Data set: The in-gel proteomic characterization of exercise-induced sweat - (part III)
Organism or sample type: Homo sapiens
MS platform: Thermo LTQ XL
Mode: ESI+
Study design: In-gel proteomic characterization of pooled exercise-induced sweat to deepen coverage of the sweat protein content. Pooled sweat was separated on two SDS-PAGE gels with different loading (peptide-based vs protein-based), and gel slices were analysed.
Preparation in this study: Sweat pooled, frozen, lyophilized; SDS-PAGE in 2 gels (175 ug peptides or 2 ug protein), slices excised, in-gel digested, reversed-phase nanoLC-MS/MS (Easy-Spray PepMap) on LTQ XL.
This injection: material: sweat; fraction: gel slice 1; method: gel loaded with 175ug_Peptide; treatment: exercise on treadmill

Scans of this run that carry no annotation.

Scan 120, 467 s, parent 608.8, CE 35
质荷比 相对强度
493.8 328
494.9 382
509.8 809
510.8 969
514.0 359
527.9 625
529.1 259
546.7 250
565.0 316
566.7 281
567.7 420
589.6 976
590.7 999
591.6 660

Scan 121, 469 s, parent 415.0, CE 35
质荷比 相对强度
300.9 549
316.2 62
316.8 568
317.8 40
327.0 999
334.3 127
335.0 348
343.2 57
344.6 105
382.9 33
396.3 186
397.0 842
397.9 192
399.1 63

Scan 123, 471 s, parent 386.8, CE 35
质荷比 相对强度
286.9 26
288.0 115
288.7 999
305.2 39
305.9 112
306.7 230
342.0 27
344.7 178
345.7 62
359.1 38
368.1 437
368.8 543
369.9 491
386.9 164

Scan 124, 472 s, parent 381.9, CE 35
质荷比 相对强度
165.0 52
260.9 58
283.7 999
292.2 36
301.8 78
302.8 63
336.5 47
340.1 38
340.9 55
353.6 48
363.1 255
364.0 451
364.9 320
367.0 41

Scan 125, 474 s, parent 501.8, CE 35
质荷比 相对强度
365.6 108
370.0 79
381.3 65
386.7 188
403.1 328
403.8 999
407.9 82
421.8 134
438.1 92
461.0 275
483.4 613
484.1 969
484.9 568
501.9 66

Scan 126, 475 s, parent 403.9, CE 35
质荷比 相对强度
287.8 33
288.9 66
289.9 29
305.0 53
306.0 60
306.9 21
322.9 46
323.8 51
360.0 26
362.9 44
384.8 141
386.0 401
386.8 999
388.0 137

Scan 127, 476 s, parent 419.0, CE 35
质荷比 相对强度
300.9 73
304.9 244
320.9 306
324.5 54
329.1 65
338.7 177
360.7 54
375.0 93
378.1 48
400.4 298
401.1 999
401.9 144
403.0 273
405.2 42

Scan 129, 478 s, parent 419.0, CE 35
质荷比 相对强度
304.9 375
320.8 276
325.0 95
330.0 82
338.9 123
346.8 45
375.0 63
377.7 64
388.8 58
400.5 324
401.1 999
401.9 107
403.0 153
418.8 49

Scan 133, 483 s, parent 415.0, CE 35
质荷比 相对强度
300.8 331
316.9 76
320.9 82
321.8 37
327.0 999
334.8 78
344.7 93
371.2 46
373.8 52
386.2 39
387.1 62
396.8 621
397.8 145
398.9 48

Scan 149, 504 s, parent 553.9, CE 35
质荷比 相对强度
159.0 113
416.9 200
426.3 125
439.9 168
459.0 119
459.9 143
491.5 132
508.0 121
510.1 205
521.3 115
534.3 132
535.0 634
535.7 999
536.7 549

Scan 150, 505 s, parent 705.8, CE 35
质荷比 相对强度
509.2 144
510.2 120
569.3 320
570.0 156
590.9 387
591.8 331
608.8 158
659.6 142
660.4 161
662.1 266
669.6 175
687.1 999
687.8 616
688.6 221

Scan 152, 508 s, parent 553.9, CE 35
质荷比 相对强度
159.1 115
418.0 133
438.9 248
440.0 254
453.2 114
460.0 223
468.9 117
473.9 169
509.2 190
509.9 221
534.7 311
535.7 999
536.7 173
553.9 131

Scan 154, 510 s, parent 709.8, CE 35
质荷比 相对强度
573.1 365
573.9 320
594.6 145
595.4 457
596.1 173
615.8 225
621.4 120
645.9 202
664.0 200
665.2 192
666.6 118
673.4 138
691.2 399
691.9 999

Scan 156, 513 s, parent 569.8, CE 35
质荷比 相对强度
282.6 84
432.9 146
433.9 110
455.0 94
455.9 122
474.9 105
475.7 136
525.2 126
526.1 110
550.1 170
551.2 589
552.0 999
553.1 140
569.7 325

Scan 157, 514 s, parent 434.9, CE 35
质荷比 相对强度
319.3 75
320.2 75
321.1 73
322.7 89
340.2 133
341.0 254
344.6 87
354.9 75
406.3 69
414.8 104
416.0 339
416.8 999
417.9 76
434.8 164

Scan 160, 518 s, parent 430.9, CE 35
质荷比 相对强度
158.9 999
295.0 252
316.9 255
334.6 75
336.3 63
336.9 597
341.1 228
342.0 405
343.1 365
387.2 79
411.9 270
412.9 597
413.8 67
430.8 49

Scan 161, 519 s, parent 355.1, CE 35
质荷比 相对强度
261.1 21
267.0 999
284.8 163
336.9 139
337.9 30
339.1 37

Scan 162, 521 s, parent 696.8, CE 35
质荷比 相对强度
269.9 36
523.1 37
560.8 999
582.7 286
602.9 92
611.5 36
633.0 38
652.1 98
653.1 87
660.2 61
677.9 70
678.7 311
679.6 121
696.6 52

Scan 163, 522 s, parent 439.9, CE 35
质荷比 相对强度
159.0 542
315.3 108
326.0 143
342.6 98
346.9 270
395.3 112
397.2 67
398.3 85
412.0 87
413.1 107
422.0 881
422.9 999
424.0 445
440.1 92

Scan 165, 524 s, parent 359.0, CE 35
质荷比 相对强度
159.1 26
165.1 44
264.9 145
269.1 29
270.1 131
271.1 71
287.0 47
287.8 43
315.1 36
318.0 28
327.1 83
330.8 41
340.3 280
341.0 999

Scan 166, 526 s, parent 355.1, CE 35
质荷比 相对强度
261.0 27
266.9 999
269.0 20
284.9 101
310.7 23
336.4 44
337.0 170
339.2 32

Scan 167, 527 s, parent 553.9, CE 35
质荷比 相对强度
158.9 188
417.2 132
418.0 173
427.2 120
439.0 383
440.1 258
459.1 475
459.9 210
510.0 193
517.0 124
525.2 140
534.9 999
535.9 922
536.9 142

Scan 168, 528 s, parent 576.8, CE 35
质荷比 相对强度
311.1 127
440.3 122
441.1 129
461.6 150
462.9 193
482.9 181
493.3 192
517.3 159
531.2 200
533.4 152
549.0 209
558.1 508
559.0 999
559.8 172

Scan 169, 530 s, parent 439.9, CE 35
质荷比 相对强度
159.0 398
315.1 75
325.8 142
326.9 132
343.9 94
347.0 271
355.0 70
396.1 116
396.8 117
399.6 104
421.8 722
422.9 999
423.9 402
440.1 131

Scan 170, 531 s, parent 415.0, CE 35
质荷比 相对强度
299.9 28
301.0 66
320.9 111
321.9 28
326.9 999
343.1 51
343.9 40
344.8 40
353.0 25
371.1 49
394.8 38
396.8 715
397.9 104
415.0 51

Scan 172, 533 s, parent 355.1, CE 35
质荷比 相对强度
267.0 999
285.0 118
336.9 156
339.2 39

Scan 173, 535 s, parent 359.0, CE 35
质荷比 相对强度
222.9 35
229.1 30
265.0 152
269.3 50
270.2 37
271.2 33
312.6 30
315.0 82
318.3 32
327.1 38
330.0 43
340.9 999
343.0 84
358.7 95

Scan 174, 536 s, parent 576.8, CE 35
质荷比 相对强度
311.0 136
440.9 368
461.9 254
462.9 180
465.6 178
482.7 242
483.4 108
513.7 184
532.3 150
533.2 177
548.0 192
558.0 430
558.9 999
560.0 218

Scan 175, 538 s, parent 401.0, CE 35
质荷比 相对强度
306.1 22
307.0 61
356.4 38
382.2 142
383.0 200
383.9 80
385.0 999
386.0 271
400.6 61

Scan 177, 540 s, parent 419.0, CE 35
质荷比 相对强度
305.0 48
325.0 115
328.1 38
330.0 45
342.9 27
347.3 26
374.1 46
375.1 57
390.1 46
390.9 72
400.9 999
401.9 86
403.0 225
418.9 40

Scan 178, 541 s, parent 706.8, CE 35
质荷比 相对强度
571.0 187
588.9 140
590.4 168
592.0 290
592.9 756
611.3 204
613.0 312
630.9 131
644.7 145
662.2 241
688.1 714
689.0 999
689.9 356
706.9 149

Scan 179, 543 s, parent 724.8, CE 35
质荷比 相对强度
557.2 147
588.9 524
609.7 239
610.8 543
622.3 146
627.2 158
628.4 156
630.0 160
630.8 291
638.3 227
678.6 287
705.9 651
706.7 999
707.5 616

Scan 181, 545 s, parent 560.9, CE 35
质荷比 相对强度
402.6 90
425.0 231
446.9 354
460.1 67
461.2 93
466.6 358
471.5 117
487.8 89
516.0 136
517.0 144
532.9 107
542.6 999
543.4 266
560.8 111

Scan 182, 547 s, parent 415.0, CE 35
质荷比 相对强度
300.9 61
302.1 35
303.8 26
321.1 47
327.0 999
343.4 28
344.9 33
353.0 24
371.4 53
379.1 35
396.7 468
397.7 123
399.0 34
415.0 85

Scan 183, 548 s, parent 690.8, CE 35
质荷比 相对强度
386.0 157
555.0 279
576.1 280
576.9 234
596.9 434
624.4 156
626.7 189
627.9 263
647.1 242
671.8 291
672.5 999
673.1 561
674.1 164
690.5 164

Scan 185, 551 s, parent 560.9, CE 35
质荷比 相对强度
375.2 245
425.0 263
447.0 471
459.5 164
466.2 334
467.1 288
472.7 167
488.8 146
498.1 130
519.3 156
531.9 198
541.9 453
542.8 999
543.7 332

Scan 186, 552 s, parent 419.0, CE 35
质荷比 相对强度
283.2 56
304.8 76
324.9 259
330.2 88
339.2 46
342.2 57
349.4 47
375.2 59
377.8 46
400.3 171
401.0 999
402.3 48
403.1 252
419.1 48

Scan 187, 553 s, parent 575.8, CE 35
质荷比 相对强度
311.1 188
441.0 183
462.5 80
475.4 118
482.9 244
491.0 95
517.3 81
533.1 142
547.9 142
548.7 94
558.1 381
558.9 999
560.0 142
576.0 88

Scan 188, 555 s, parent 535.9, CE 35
质荷比 相对强度
399.4 91
421.2 103
421.9 999
439.0 103
439.8 314
442.0 130
447.5 109
491.4 128
492.4 73
517.2 588
518.1 268
519.1 255
520.2 221
521.1 185

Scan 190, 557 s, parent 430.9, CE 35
质荷比 相对强度
158.9 999
294.9 140
316.9 142
337.0 426
341.1 140
342.1 296
343.2 101
346.5 43
359.6 41
386.2 49
387.1 73
411.9 148
412.9 485
413.9 98

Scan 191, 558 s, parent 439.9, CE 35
质荷比 相对强度
159.1 69
304.0 30
324.6 69
326.3 32
345.0 35
345.8 57
395.2 54
395.9 40
397.3 39
410.3 28
420.2 42
421.7 999
422.7 95
439.9 110

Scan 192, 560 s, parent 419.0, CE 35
质荷比 相对强度
304.9 101
324.8 216
328.9 43
330.0 49
347.1 48
357.2 38
373.0 31
375.0 46
377.6 28
391.1 46
400.3 224
401.0 999
401.9 35
403.0 311

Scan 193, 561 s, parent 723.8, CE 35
质荷比 相对强度
586.8 335
587.9 429
588.9 171
591.7 142
608.9 642
610.0 999
629.0 247
629.8 211
652.0 205
653.0 235
661.6 207
705.0 645
705.8 748
706.7 161

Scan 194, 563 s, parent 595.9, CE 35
质荷比 相对强度
460.0 111
482.0 133
501.5 172
511.0 67
519.9 60
539.1 79
551.0 75
551.9 79
553.2 54
568.2 74
577.1 359
577.9 999
578.9 198
595.9 166

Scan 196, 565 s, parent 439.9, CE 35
质荷比 相对强度
159.1 432
304.8 101
326.0 117
326.8 112
346.1 99
347.0 112
364.9 58
396.4 95
397.1 107
399.8 100
421.9 749
422.9 999
423.8 547
439.8 165

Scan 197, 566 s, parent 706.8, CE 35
质荷比 相对强度
569.9 164
571.0 165
582.5 125
591.9 633
593.0 368
606.8 111
613.1 247
622.0 136
644.2 161
660.8 244
663.1 259
688.2 767
689.0 999
689.9 167

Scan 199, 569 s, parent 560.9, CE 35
质荷比 相对强度
423.7 122
424.9 206
446.4 176
447.1 186
466.8 287
496.9 63
515.6 81
524.6 107
531.7 77
541.0 72
541.9 190
542.8 999
543.6 86
560.8 109

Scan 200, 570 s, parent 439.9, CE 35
质荷比 相对强度
159.0 545
305.1 82
325.9 80
327.0 83
347.0 136
368.3 91
395.2 113
412.1 87
413.1 97
421.0 128
421.9 747
422.9 999
423.8 283
439.6 91

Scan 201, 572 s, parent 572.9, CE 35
质荷比 相对强度
436.4 233
437.2 179
438.7 119
441.1 111
458.2 418
458.9 165
478.8 217
509.0 124
529.1 153
553.0 183
554.3 999
555.1 354
556.0 169
573.1 170

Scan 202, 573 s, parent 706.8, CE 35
质荷比 相对强度
561.0 123
563.8 95
567.0 137
570.6 236
592.2 371
593.0 270
612.9 224
643.0 98
644.8 98
663.3 110
670.6 95
675.0 103
688.5 999
689.5 178

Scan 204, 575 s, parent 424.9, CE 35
质荷比 相对强度
158.5 94
159.1 999
311.0 180
330.1 109
330.9 271
353.1 107
381.1 112
383.0 71
397.3 133
405.5 140
406.1 310
406.9 865
407.9 105
410.9 76

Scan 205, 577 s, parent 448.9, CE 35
质荷比 相对强度
159.0 212
332.6 161
335.0 227
336.3 93
354.8 269
385.9 123
391.9 130
405.0 175
420.6 128
428.5 102
430.1 574
430.9 999
432.0 150
448.7 234

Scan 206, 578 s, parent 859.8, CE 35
质荷比 相对强度
712.7 176
722.9 309
724.0 241
727.1 158
731.9 146
745.1 547
745.9 999
765.4 417
770.4 195
818.5 133
840.7 410
841.9 506
843.0 193
847.1 140

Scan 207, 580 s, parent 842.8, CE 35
质荷比 相对强度
561.1 169
669.2 260
706.1 706
707.2 225
711.1 184
727.6 202
728.9 722
748.9 299
798.9 314
806.2 159
815.3 161
823.0 176
824.2 999
825.0 804

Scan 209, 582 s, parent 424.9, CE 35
质荷比 相对强度
159.0 999
310.9 93
326.4 37
330.2 121
331.1 86
340.3 38
352.0 50
378.7 90
381.0 88
382.9 41
396.2 40
405.7 183
406.8 650
407.9 65

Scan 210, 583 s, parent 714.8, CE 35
质荷比 相对强度
578.9 547
599.7 278
600.8 391
615.4 187
620.4 407
621.2 315
650.9 230
652.1 176
668.7 296
670.0 142
670.9 161
678.8 138
696.4 999
697.5 329

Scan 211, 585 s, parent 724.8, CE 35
质荷比 相对强度
461.6 136
588.1 595
588.9 389
609.6 664
610.8 500
629.8 172
630.9 246
665.5 141
680.2 264
683.7 128
705.8 429
706.8 999
707.9 817
724.8 216

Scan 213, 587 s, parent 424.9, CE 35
质荷比 相对强度
158.9 999
288.2 58
289.0 79
292.3 55
312.6 55
329.9 189
331.0 152
339.1 54
378.3 66
379.1 75
381.0 89
406.0 273
406.9 470
407.8 69

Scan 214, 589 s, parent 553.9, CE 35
质荷比 相对强度
158.9 123
412.2 88
438.9 163
440.1 87
459.0 169
459.8 176
464.8 95
490.9 145
508.1 70
520.5 75
534.9 390
535.9 999
545.4 90
553.8 98

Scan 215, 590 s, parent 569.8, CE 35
质荷比 相对强度
432.9 113
434.0 86
439.2 120
454.9 195
455.9 180
475.2 150
476.0 86
484.8 88
498.1 81
541.2 89
550.7 296
551.8 999
552.9 89
569.8 117

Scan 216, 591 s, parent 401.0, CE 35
质荷比 相对强度
306.9 44
356.2 24
357.0 40
372.1 22
382.7 369
383.7 52
385.0 999
386.0 279

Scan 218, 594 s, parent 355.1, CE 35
质荷比 相对强度
267.0 999
284.5 61
285.1 118
336.9 134
339.2 39

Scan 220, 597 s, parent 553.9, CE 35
质荷比 相对强度
159.0 189
417.0 179
438.9 226
440.0 182
458.9 223
459.9 320
468.7 151
481.0 157
510.1 124
518.0 144
526.0 118
534.9 816
535.9 999
537.1 123

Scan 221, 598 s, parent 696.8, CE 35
质荷比 相对强度
406.6 52
465.0 35
560.5 207
561.1 999
582.1 136
583.0 217
602.1 36
602.9 49
651.2 35
652.8 44
668.0 31
678.2 153
678.9 322
679.9 34

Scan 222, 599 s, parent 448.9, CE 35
质荷比 相对强度
159.0 194
335.0 144
349.4 95
354.4 171
355.1 220
365.2 138
374.8 78
403.0 87
404.0 96
404.8 98
430.2 313
431.0 999
432.1 210
433.1 98

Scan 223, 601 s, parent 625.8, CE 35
质荷比 相对强度
449.6 106
488.9 221
511.1 252
511.9 177
520.0 117
530.8 213
532.1 194
537.1 209
564.2 147
581.1 237
582.0 182
606.8 999
607.8 711
608.5 263

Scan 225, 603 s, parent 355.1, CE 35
质荷比 相对强度
261.0 28
267.0 999
284.2 21
284.9 101
336.8 90
338.0 24
339.1 45

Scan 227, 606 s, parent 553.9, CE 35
质荷比 相对强度
159.0 193
439.1 341
440.0 250
459.7 236
465.0 168
470.4 182
491.2 136
509.2 154
510.1 108
517.0 98
535.1 999
535.8 600
536.8 247
553.8 146

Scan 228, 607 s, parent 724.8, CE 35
质荷比 相对强度
578.9 215
588.8 572
609.9 687
610.9 406
629.8 144
630.9 369
678.8 356
679.8 382
681.2 293
688.9 260
695.9 217
705.6 259
706.6 999
707.7 573

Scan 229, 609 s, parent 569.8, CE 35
质荷比 相对强度
432.9 180
434.0 73
454.5 138
455.3 141
456.2 137
475.1 73
476.0 125
485.0 75
523.9 66
524.9 94
526.0 63
551.2 349
551.9 999
569.7 121

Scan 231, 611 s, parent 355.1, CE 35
质荷比 相对强度
267.0 999
284.8 127
337.1 107
339.0 58

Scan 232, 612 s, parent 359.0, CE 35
质荷比 相对强度
244.8 22
264.5 38
265.2 33
269.2 32
270.0 73
271.8 33
286.9 27
315.2 23
327.0 74
338.9 28
341.0 999
341.9 33
343.1 46
349.1 27

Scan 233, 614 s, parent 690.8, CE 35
质荷比 相对强度
520.2 169
554.8 344
575.5 197
576.1 208
577.0 563
596.2 188
596.9 251
645.3 181
646.2 206
647.0 149
654.7 169
672.2 770
672.8 999
691.0 226

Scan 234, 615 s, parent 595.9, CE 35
质荷比 相对强度
459.9 117
478.2 69
480.3 78
481.3 122
482.0 349
501.0 175
501.9 496
509.9 143
552.1 138
568.0 97
577.2 671
578.0 999
578.9 158
595.9 167

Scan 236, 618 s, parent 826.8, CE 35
质荷比 相对强度
684.9 343
689.9 594
691.0 898
707.7 211
711.9 576
712.8 794
730.2 218
731.9 181
732.7 351
746.4 161
754.5 220
780.4 209
807.5 220
808.7 999

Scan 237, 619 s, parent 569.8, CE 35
质荷比 相对强度
411.9 85
433.0 122
454.7 195
455.4 111
456.1 79
465.2 79
474.9 196
476.0 270
526.1 112
533.7 157
550.9 233
551.7 999
552.5 191
569.9 190

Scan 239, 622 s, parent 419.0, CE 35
质荷比 相对强度
304.9 65
306.9 23
324.9 172
329.2 31
330.0 34
342.7 29
373.9 24
375.1 70
384.2 36
386.8 21
391.3 30
400.9 999
401.8 32
403.1 230

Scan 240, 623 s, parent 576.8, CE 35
质荷比 相对强度
310.9 218
440.5 142
445.1 89
461.4 266
462.9 133
482.0 134
482.9 87
533.0 96
536.0 141
549.4 86
556.7 112
558.0 620
558.9 999
576.6 208

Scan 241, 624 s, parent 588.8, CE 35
质荷比 相对强度
426.6 91
451.8 56
452.8 222
473.9 161
475.0 223
495.1 210
526.2 138
543.8 156
544.7 55
547.8 70
561.1 93
570.1 438
571.0 999
588.8 142

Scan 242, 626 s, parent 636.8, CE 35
质荷比 相对强度
499.9 229
500.8 216
520.3 104
522.1 458
522.9 200
540.4 101
541.9 244
542.9 517
560.8 90
591.3 168
592.1 111
617.9 852
618.9 999
619.8 635

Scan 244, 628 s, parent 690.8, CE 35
质荷比 相对强度
554.7 264
575.0 198
576.3 373
577.1 432
596.8 493
601.3 113
615.1 145
646.3 142
662.8 118
671.8 225
672.4 321
673.0 999
673.8 193
690.8 111

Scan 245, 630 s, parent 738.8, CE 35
质荷比 相对强度
448.9 130
576.2 140
601.9 139
602.8 483
623.2 148
623.9 502
624.8 988
644.8 407
676.1 130
678.8 130
694.8 155
720.2 328
720.8 999
721.6 367

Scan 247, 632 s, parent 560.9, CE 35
质荷比 相对强度
425.0 360
445.8 442
446.9 166
462.2 77
466.3 206
467.0 280
472.9 130
488.3 203
495.9 86
515.0 153
516.8 157
542.1 806
542.9 999
543.9 177

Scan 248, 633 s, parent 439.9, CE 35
质荷比 相对强度
159.0 47
325.0 47
325.9 58
327.0 24
344.3 22
345.0 34
346.1 63
366.8 24
394.8 58
411.1 21
421.0 243
421.9 999
440.0 123

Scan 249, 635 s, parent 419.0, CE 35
质荷比 相对强度
303.2 27
305.1 26
324.9 197
328.9 29
331.0 25
342.9 34
374.8 94
376.7 30
387.0 29
400.1 60
401.1 999
403.1 213
409.9 30
418.8 31

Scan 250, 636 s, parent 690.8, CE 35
质荷比 相对强度
419.0 194
553.9 191
554.9 480
576.5 955
592.0 208
594.8 206
596.9 625
601.6 208
660.8 241
662.6 226
671.5 207
672.3 999
672.9 867
673.8 310

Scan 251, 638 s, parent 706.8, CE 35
质荷比 相对强度
570.2 499
591.9 603
592.9 999
609.7 201
612.0 432
612.9 196
636.8 267
643.9 161
685.9 179
688.1 715
688.7 753
689.4 681
706.4 221
707.1 230

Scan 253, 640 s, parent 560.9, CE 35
质荷比 相对强度
424.0 85
425.0 353
445.8 181
447.1 199
466.1 227
466.9 292
514.6 85
515.3 122
517.0 136
519.1 161
528.8 115
532.3 78
541.9 675
543.1 999

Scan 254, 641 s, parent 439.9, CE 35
质荷比 相对强度
159.0 650
248.1 60
326.9 125
346.9 203
355.1 64
382.1 64
394.0 67
395.2 96
397.1 149
399.8 74
405.3 62
421.8 713
422.9 999
423.8 289

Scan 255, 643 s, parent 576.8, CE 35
质荷比 相对强度
310.9 171
441.2 72
462.5 167
480.8 96
481.9 107
482.9 201
502.9 69
513.1 74
530.9 54
533.0 82
549.4 56
557.9 209
559.0 999
576.6 77

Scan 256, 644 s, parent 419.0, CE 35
质荷比 相对强度
279.1 42
305.0 72
322.6 57
324.9 196
330.0 37
331.0 40
342.8 38
374.1 26
383.3 33
400.4 109
401.0 999
402.0 53
403.1 249
418.7 38
